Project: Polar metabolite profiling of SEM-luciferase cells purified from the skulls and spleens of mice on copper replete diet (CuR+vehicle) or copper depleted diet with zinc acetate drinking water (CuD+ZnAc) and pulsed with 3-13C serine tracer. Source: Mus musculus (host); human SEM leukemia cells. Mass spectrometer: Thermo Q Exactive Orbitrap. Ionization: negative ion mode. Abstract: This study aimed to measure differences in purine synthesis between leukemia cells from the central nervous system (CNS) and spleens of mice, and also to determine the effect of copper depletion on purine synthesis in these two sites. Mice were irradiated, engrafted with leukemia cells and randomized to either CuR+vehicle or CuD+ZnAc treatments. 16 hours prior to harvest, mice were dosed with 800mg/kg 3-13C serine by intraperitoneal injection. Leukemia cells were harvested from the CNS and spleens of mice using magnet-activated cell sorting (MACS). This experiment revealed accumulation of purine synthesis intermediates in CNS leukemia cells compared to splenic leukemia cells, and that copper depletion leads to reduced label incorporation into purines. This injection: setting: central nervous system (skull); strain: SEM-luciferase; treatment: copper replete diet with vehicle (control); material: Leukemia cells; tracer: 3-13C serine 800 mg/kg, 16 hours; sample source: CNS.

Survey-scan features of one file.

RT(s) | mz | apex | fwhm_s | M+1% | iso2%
408 | 349.015 | 1.3e6 | 16 | - | -
408 | 433.081 | 1.2e6 | 13 | - | -
408 | 351.075 | 9.5e5 | 13 | - | -
408 | 366.074 | 8.2e5 | 23 | - | -
408 | 168.019 | 7.3e5 | 21 | - | -
408 | 383.066 | 4.3e5 | 39 | - | -
408 | 161.046 | 2.9e5 | 15 | - | -
410 | 367.070 | 3.8e6 | 14 | 13 | -
410 | 365.055 | 2.1e6 | 25 | - | -
410 | 362.043 | 1.8e6 | 34 | - | -
410 | 331.055 | 1.3e6 | 14 | - | -
410 | 258.024 | 1.1e6 | 20 | - | -
410 | 277.038 | 9.1e5 | 11 | - | -
410 | 272.023 | 8.4e5 | 9 | - | -
410 | 380.053 | 6.6e5 | 37 | - | -
410 | 449.076 | 5.5e5 | 29 | - | -
410 | 495.082 | 5.1e5 | 31 | - | -
410 | 125.900 | 4.4e5 | 29 | - | -
410 | 269.132 | 4.0e5 | 36 | - | -
410 | 125.007 | 3.1e5 | 29 | - | -
410 | 321.065 | 2.6e5 | 10 | - | -
411 | 413.073 | 1.9e6 | 14 | - | -
411 | 382.552 | 5.9e5 | 21 | - | -
411 | 163.032 | 5.5e5 | 5 | - | -
411 | 353.037 | 5.4e5 | 30 | - | -
411 | 136.993 | 3.2e5 | 16 | - | -
411 | 359.025 | 3.0e5 | 15 | - | -
412 | 355.053 | 4.2e6 | 39 | 15 | -
412 | 163.018 | 7.9e5 | 9 | - | -
412 | 305.025 | 7.6e5 | 11 | - | -
412 | 485.020 | 7.4e5 | 15 | - | -
412 | 197.978 | 7.4e5 | 33 | - | -
412 | 809.127 | 7.3e5 | 20 | 52 | -
412 | 369.086 | 6.2e5 | 18 | - | -
412 | 197.980 | 6.1e5 | 26 | - | -
412 | 293.069 | 5.7e5 | 17 | - | -
412 | 149.046 | 5.0e5 | 31 | - | -
412 | 848.607 | 4.0e5 | 49 | - | -
412 | 237.125 | 3.9e5 | 45 | - | -
412 | 509.019 | 3.9e5 | 21 | - | -
412 | 245.033 | 3.8e5 | 14 | - | -
413 | 336.063 | 2.7e6 | 28 | - | -
413 | 293.177 | 1.5e6 | 67 | 26 | -
413 | 185.969 | 1.4e6 | 20 | - | -
413 | 338.079 | 9.7e5 | 17 | - | -
413 | 298.157 | 4.6e5 | 55 | - | -
413 | 379.032 | 4.3e5 | 15 | - | -
413 | 166.015 | 3.7e5 | 10 | - | -
414 | 491.095 | 2.2e6 | 14 | - | -
414 | 641.019 | 1.4e6 | 17 | - | -
414 | 309.054 | 1.1e6 | 17 | - | -
414 | 154.963 | 1.0e6 | 18 | - | -
414 | 431.059 | 1.0e6 | 17 | - | -
414 | 376.051 | 8.2e5 | 24 | - | -
414 | 585.025 | 6.4e5 | 15 | - | -
414 | 606.976 | 6.1e5 | 13 | - | -
414 | 95.980 | 6.1e5 | 53 | - | -
414 | 340.079 | 5.9e5 | 15 | - | -
414 | 171.007 | 5.7e5 | 31 | - | -
414 | 481.024 | 5.6e5 | 18 | - | -
415 | 138.968 | 1.3e6 | 16 | - | -
415 | 134.048 | 1.1e6 | 64 | - | -
415 | 189.022 | 8.1e5 | 20 | - | -
415 | 255.033 | 6.5e5 | 21 | - | -
415 | 78.959 | 5.6e5 | 7 | - | -
415 | 377.036 | 3.7e5 | 25 | - | -
415 | 226.001 | 2.8e5 | 9 | - | -
415 | 247.027 | 2.4e5 | 10 | - | -
417 | 184.962 | 1.3e6 | 16 | - | -
417 | 229.959 | 1.1e6 | 26 | - | -
417 | 341.020 | 7.7e5 | 25 | - | -
417 | 529.001 | 7.6e5 | 11 | - | -
417 | 86.025 | 7.4e5 | 47 | - | -
417 | 513.077 | 6.8e5 | 14 | - | -
417 | 503.006 | 6.4e5 | 13 | - | -
417 | 322.995 | 6.0e5 | 20 | - | -
417 | 96.978 | 5.7e5 | 39 | - | -
417 | 457.053 | 5.3e5 | 14 | - | -
417 | 567.050 | 5.0e5 | 9 | - | -
417 | 130.051 | 4.5e5 | 34 | - | -
417 | 329.073 | 4.0e5 | 16 | - | -
417 | 342.981 | 3.7e5 | 14 | - | -
417 | 414.077 | 3.3e5 | 13 | - | -
417 | 242.983 | 2.8e5 | 15 | - | -
418 | 339.075 | 4.6e6 | 26 | - | -
418 | 563.044 | 2.7e6 | 13 | 25 | -
418 | 263.059 | 2.4e6 | 23 | - | -
418 | 267.026 | 1.7e6 | 22 | - | -
418 | 338.974 | 1.7e6 | 26 | - | -
418 | 249.043 | 9.6e5 | 26 | - | -
418 | 141.020 | 7.6e5 | 7 | - | -
418 | 634.992 | 7.0e5 | 10 | - | -
418 | 352.058 | 6.2e5 | 24 | - | -
418 | 458.070 | 5.8e5 | 18 | - | -
418 | 369.014 | 5.5e5 | 24 | - | -
418 | 74.007 | 5.3e5 | 21 | - | -
418 | 199.171 | 4.9e5 | 69 | - | -
418 | 435.056 | 4.7e5 | 20 | - | -
418 | 531.001 | 4.3e5 | 14 | - | -
418 | 126.968 | 3.9e5 | 16 | - | -
418 | 125.002 | 3.5e5 | 41 | - | -
418 | 136.994 | 3.3e5 | 16 | - | -
418 | 142.963 | 2.9e5 | 17 | - | -
418 | 217.987 | 2.4e5 | 14 | - | -
418 | 276.042 | 2.4e5 | 11 | - | -
419 | 365.994 | 2.0e6 | 23 | - | -
419 | 403.063 | 1.1e6 | 17 | - | -
419 | 291.084 | 6.2e5 | 24 | - | -
419 | 313.024 | 5.5e5 | 20 | - | -
419 | 226.182 | 3.7e5 | 53 | - | -
419 | 132.031 | 3.3e5 | 8 | - | -
419 | 185.046 | 2.8e5 | 20 | - | -
419 | 115.040 | 2.7e5 | 15 | - | -
419 | 91.717 | 2.6e5 | 13 | - | -
419 | 322.049 | 2.6e5 | 8 | - | -
419 | 105.008 | 2.4e5 | 9 | - | -
420 | 291.054 | 9.3e5 | 24 | - | -
420 | 76.970 | 9.1e5 | 49 | - | -
420 | 403.030 | 6.9e5 | 17 | - | -
420 | 163.018 | 6.7e5 | 18 | - | -
420 | 299.063 | 5.3e5 | 15 | - | -
420 | 135.072 | 4.3e5 | 23 | - | -
420 | 354.058 | 3.7e5 | 17 | - | -
420 | 373.064 | 3.6e5 | 16 | - | -
420 | 171.103 | 3.6e5 | 49 | - | -
420 | 790.942 | 3.4e5 | 16 | - | -
420 | 335.062 | 2.7e5 | 17 | - | -
421 | 308.068 | 3.2e6 | 33 | - | -
421 | 327.058 | 3.0e6 | 36 | - | -
421 | 88.041 | 2.5e6 | 31 | - | -
421 | 117.020 | 2.1e6 | 29 | - | -
421 | 80.965 | 2.0e6 | 55 | - | -
421 | 135.025 | 1.4e6 | 13 | - | -
421 | 157.012 | 1.1e6 | 21 | - | -
421 | 437.072 | 1.0e6 | 30 | - | -
421 | 349.040 | 1.0e6 | 22 | - | -
421 | 104.007 | 9.3e5 | 28 | - | -
421 | 334.059 | 6.6e5 | 10 | - | -
421 | 348.056 | 6.2e5 | 22 | - | -
421 | 98.025 | 5.3e5 | 14 | - | -
421 | 492.098 | 5.3e5 | 14 | - | -
421 | 260.988 | 4.5e5 | 12 | - | -
421 | 78.959 | 4.5e5 | 12 | - | -
421 | 108.004 | 3.7e5 | 24 | - | -
421 | 106.041 | 3.6e5 | 11 | - | -
421 | 395.066 | 3.5e5 | 16 | - | -
421 | 405.008 | 3.5e5 | 18 | - | -
421 | 151.994 | 3.5e5 | 34 | - | -
421 | 100.988 | 2.5e5 | 28 | - | -
421 | 230.990 | 2.5e5 | 6 | - | -
421 | 308.991 | 2.2e5 | 10 | - | -
422 | 336.328 | 1.3e6 | 54 | - | -
422 | 310.068 | 1.2e6 | 37 | - | -
422 | 322.003 | 7.2e5 | 17 | - | -
422 | 244.028 | 6.9e5 | 28 | - | -
422 | 307.067 | 5.5e5 | 17 | - | -
422 | 135.986 | 3.5e5 | 10 | - | -
422 | 111.995 | 2.1e5 | 10 | - | -
423 | 135.025 | 1.2e6 | 30 | - | -
423 | 128.983 | 9.3e5 | 28 | - | -
423 | 163.020 | 4.7e5 | 20 | - | -
423 | 294.180 | 3.1e5 | 7 | - | -
425 | 156.002 | 4.6e5 | 32 | - | -
425 | 148.995 | 3.7e5 | 15 | - | -
425 | 128.010 | 3.0e5 | 23 | - | -
425 | 109.041 | 2.9e5 | 14 | - | -
425 | 114.476 | 2.9e5 | 5 | - | -
425 | 171.140 | 2.4e5 | 13 | - | -
426 | 381.032 | 2.2e5 | 8 | - | -
427 | 100.041 | 8.3e5 | 25 | - | -
427 | 185.008 | 4.1e5 | 20 | - | -
427 | 233.048 | 2.7e5 | 17 | - | -
428 | 181.072 | 4.7e6 | 15 | 9 | -
428 | 248.974 | 3.2e6 | 141 | - | -
428 | 166.055 | 1.3e6 | 15 | - | -
428 | 366.998 | 3.3e5 | 21 | - | -
428 | 252.055 | 2.5e5 | 14 | - | -
428 | 143.035 | 2.5e5 | 7 | - | -
429 | 353.055 | 2.4e6 | 39 | - | -
429 | 160.026 | 7.4e5 | 33 | - | -
429 | 380.066 | 7.3e5 | 15 | - | -
429 | 353.091 | 7.2e5 | 14 | - | -
429 | 352.070 | 4.7e5 | 14 | - | -
429 | 132.031 | 2.9e5 | 6 | - | -
430 | 325.096 | 4.4e5 | 21 | - | -
430 | 366.989 | 2.9e5 | 11 | - | -
430 | 142.051 | 2.5e5 | 16 | - | -
430 | 210.034 | 2.5e5 | 14 | - | -
430 | 367.008 | 2.3e5 | 9 | - | -
431 | 88.004 | 1.5e6 | 52 | - | -
431 | 247.995 | 8.3e5 | 18 | - | -
431 | 135.026 | 7.8e5 | 7 | - | -
431 | 127.999 | 6.0e5 | 57 | - | -
431 | 193.024 | 4.0e5 | 17 | - | -
433 | 536.047 | 7.3e5 | 9 | - | -
433 | 194.986 | 5.2e5 | 11 | - | -
433 | 114.031 | 4.7e5 | 17 | - | -
434 | 136.004 | 1.3e6 | 14 | - | -
434 | 296.989 | 1.3e6 | 11 | 17 | 56
434 | 664.121 | 1.1e6 | 11 | 30 | -
